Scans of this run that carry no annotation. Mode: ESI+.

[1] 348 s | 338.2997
134.1716 ... 643, 172.0007 ... 1000, 186.9235 ... 518, 203.0451 ... 875, 204.7874 ... 750, 207.8549 ... 572, 229.0859 ... 840, 229.2757 ... 697
240.1640 ... 661, 271.7987 ... 733, 281.0674 ... 554, 294.9899 ... 607, 296.9759 ... 858, 297.9749 ... 447, 313.8863 ... 500, 336.1223 ... 750
336.6626 ... 768

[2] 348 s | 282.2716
116.9186 ... 56, 139.1107 ... 1000, 170.8775 ... 417, 225.2551 ... 435, 265.0099 ... 111, 274.1829 ... 371, 280.1838 ... 417

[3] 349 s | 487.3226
87.0359 ... 151, 183.1198 ... 384, 273.3069 ... 294, 283.0830 ... 281, 329.2106 ... 75, 355.0048 ... 164, 363.2233 ... 226, 366.2375 ... 281
379.6786 ... 253, 383.9215 ... 123, 445.1803 ... 212, 487.3261 ... 1000

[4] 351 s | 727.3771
160.9872 ... 250, 208.9265 ... 129, 268.8991 ... 298, 337.0956 ... 1000, 337.1447 ... 347, 338.0918 ... 234, 350.2691 ... 81, 355.1096 ... 363
357.1228 ... 250, 383.8472 ... 347, 392.9551 ... 202, 413.2130 ... 298, 413.2697 ... 218, 416.0906 ... 387, 447.0382 ... 113, 468.1890 ... 258
479.7451 ... 218, 609.3129 ... 258, 613.6144 ... 290, 636.1819 ... 290, 689.9642 ... 185, 693.9747 ... 557

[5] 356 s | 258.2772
115.0772 ... 105, 127.8907 ... 56, 148.1184 ... 74, 216.9743 ... 82, 217.9899 ... 120, 223.1182 ... 173, 226.0831 ... 117, 236.0668 ... 115
239.8462 ... 138, 239.9726 ... 102, 240.2687 ... 191, 241.2755 ... 41, 256.1624 ... 120, 256.2541 ... 82, 258.2781 ... 1000

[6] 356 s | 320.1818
131.1411 ... 284, 143.8309 ... 257, 187.0295 ... 208, 267.0256 ... 295, 277.1038 ... 197, 313.7239 ... 240, 318.2099 ... 142, 318.3217 ... 295
320.1853 ... 1000

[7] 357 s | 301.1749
100.9684 ... 96, 137.0921 ... 121, 183.1196 ... 99, 187.0567 ... 96, 193.0878 ... 145, 213.1391 ... 91, 258.2652 ... 96, 276.2661 ... 105
279.0938 ... 121, 284.3064 ... 80, 286.3000 ... 94, 301.1761 ... 1000

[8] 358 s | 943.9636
95.1218 ... 262, 305.1533 ... 541, 323.1570 ... 508, 546.2755 ... 754, 567.1441 ... 574, 579.0894 ... 459, 595.0027 ... 639, 650.3056 ... 606
708.4788 ... 410, 754.0334 ... 672, 809.0093 ... 295, 811.2469 ... 393, 830.4694 ... 508, 831.1521 ... 557, 835.9388 ... 557, 850.1955 ... 295
887.2449 ... 426, 912.4636 ... 361, 921.3350 ... 1000, 927.4650 ... 361

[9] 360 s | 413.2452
119.0806 ... 645, 132.9892 ... 579, 135.0514 ... 487, 145.1012 ... 250, 148.1184 ... 434, 182.0788 ... 526, 199.1780 ... 724, 265.2496 ... 197
268.7000 ... 790, 283.2403 ... 605, 296.8934 ... 513, 301.1805 ... 487, 302.1948 ... 211, 309.7144 ... 460, 374.1335 ... 434, 411.1643 ... 855
411.3040 ... 1000

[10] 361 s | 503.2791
198.8665 ... 269, 199.1601 ... 167, 200.1710 ... 269, 227.9756 ... 186, 234.9307 ... 141, 251.1597 ... 224, 285.1630 ... 269, 299.9639 ... 218
305.1708 ... 263, 308.2627 ... 314, 312.9560 ... 173, 319.2690 ... 224, 341.1436 ... 321, 365.1375 ... 186, 369.1877 ... 83, 461.3410 ... 141
462.1836 ... 179, 479.2048 ... 218, 486.4998 ... 404, 488.2047 ... 77, 492.2870 ... 282, 492.7889 ... 154, 497.9453 ... 128, 499.9592 ... 179
500.3509 ... 147, 500.7854 ... 308, 501.3264 ... 244, 503.2788 ... 1000

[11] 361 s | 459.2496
199.1698 ... 750, 200.1738 ... 596, 227.1049 ... 789, 241.1242 ... 904, 320.3689 ... 346, 337.1009 ... 615, 345.2327 ... 423, 377.2121 ... 1000
398.2599 ... 404, 402.9726 ... 596, 413.8932 ... 846, 415.3869 ... 789, 417.0494 ... 442, 443.3009 ... 673, 448.2764 ... 731, 449.2799 ... 711
450.7365 ... 789, 456.0255 ... 288, 457.3951 ... 846

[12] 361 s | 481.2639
147.0932 ... 253, 150.0943 ... 273, 199.1642 ... 206, 203.8542 ... 175, 226.9700 ... 52, 233.0522 ... 175, 283.2270 ... 134, 366.0356 ... 155
395.9476 ... 150, 405.2332 ... 299, 415.1696 ... 232, 415.7619 ... 160, 419.7201 ... 119, 439.0118 ... 237, 439.1870 ... 108, 441.0868 ... 201
447.2824 ... 134, 478.2555 ... 211, 479.2789 ... 294, 479.3225 ... 258, 481.2689 ... 1000

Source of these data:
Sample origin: Homo sapiens
MS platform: maXis
Extract: ethanol-water (1:1)
Method: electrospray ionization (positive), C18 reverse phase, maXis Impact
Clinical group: healthy
Material: skin swab
Data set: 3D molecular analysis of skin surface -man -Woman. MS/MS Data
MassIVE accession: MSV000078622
